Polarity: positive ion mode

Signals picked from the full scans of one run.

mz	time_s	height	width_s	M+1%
186.953	744	2.5e1	5	-
111.979	745	1.2e1	7	-
142.986	746	1.7e1	9	-
100.507	746	6.0e1	54	-
154.961	746	1.9e1	6	-
145.950	747	2.3e1	5	-
101.009	747	1.1e1	12	-
113.014	748	2.9e1	30	-
182.961	749	4.2e1	5	-
223.984	749	2.5e1	15	-
140.949	749	1.7e1	9	-
522.349	750	4.1e1	9	-
141.960	750	6.4e1	6	-
113.961	751	4.1e1	6	-
144.977	751	1.3e1	3	-
112.517	752	2.7e1	14	-
158.959	753	6.0e1	6	-
100.011	753	2.0e1	15	-
101.066	753	1.8e1	5	-
110.017	754	4.4e1	39	-
113.964	754	4.1e1	25	12
165.983	755	2.0e1	14	-
243.884	755	2.4e1	8	-
468.382	755	1.1e1	3	-
142.989	756	1.4e1	3	-
130.961	756	1.2e1	3	-
111.980	758	1.1e1	6	-
512.407	759	1.4e1	7	-
473.336	760	3.4e1	9	-
301.134	760	3.3e1	4	-
158.960	761	4.2e1	4	-
241.885	761	2.5e1	5	-
140.954	761	1.8e1	6	-
429.315	761	3.0e1	8	-
256.917	761	1.3e1	3	-
169.979	761	1.1e1	4	-
125.967	762	1.3e1	3	-
124.958	763	1.2e1	3	-
139.987	763	7.2e1	4	-
143.959	764	5.1e1	30	-
115.961	764	3.1e1	6	-
101.073	764	2.1e1	5	-
140.950	764	1.8e1	3	-
117.960	764	1.3e1	7	-
141.982	765	3.5e1	3	-
165.987	765	2.4e1	10	-
112.967	765	1.1e1	7	-
182.962	766	4.9e1	6	-
140.995	766	4.2e1	38	-
158.963	767	4.5e1	5	-
113.016	767	3.1e1	8	-
243.883	767	2.2e1	3	-
100.010	767	1.7e1	14	-
130.965	767	1.5e1	12	-
112.515	768	2.8e1	22	-
140.954	768	1.7e1	4	-
142.995	768	1.7e1	5	-
115.965	768	3.6e1	19	-
473.331	768	2.3e1	5	-
430.324	769	1.3e1	6	-
473.341	769	3.6e1	8	-
124.954	770	1.2e1	3	-
256.912	770	1.1e1	5	-
165.980	770	2.7e1	10	-
114.014	771	1.2e1	5	-
429.310	771	4.2e1	5	-
243.881	772	2.3e1	5	-
139.985	772	6.7e1	17	-
184.984	772	6.1e1	25	-
254.892	772	1.2e1	4	-
223.984	773	3.9e1	20	-
241.877	773	2.7e1	4	-
158.962	773	5.4e1	15	-
111.519	774	5.2e1	57	-
429.315	774	3.8e1	8	-
101.068	775	2.7e1	5	-
113.011	775	2.6e1	4	-
138.980	775	1.4e1	3	-
141.957	776	5.2e1	6	-
337.273	776	3.4e1	5	-
100.007	776	2.0e1	4	-
153.967	776	1.5e1	5	-
182.966	776	5.4e1	8	-
385.286	777	3.6e1	9	-
101.506	777	1.3e1	4	-
195.992	777	1.1e1	4	-
338.280	777	1.1e1	8	-
117.956	778	1.7e1	6	-
142.982	778	1.4e1	6	-
531.255	779	1.9e1	5	-
313.901	779	1.3e1	6	-
241.885	780	2.2e1	5	-
130.966	780	1.1e1	6	-
101.069	781	2.1e1	18	-
125.964	782	1.2e1	6	-
145.952	783	3.0e1	10	-
115.964	783	3.9e1	13	-
140.948	783	1.7e1	4	-
154.967	784	3.9e1	7	-
341.266	784	3.0e1	11	-
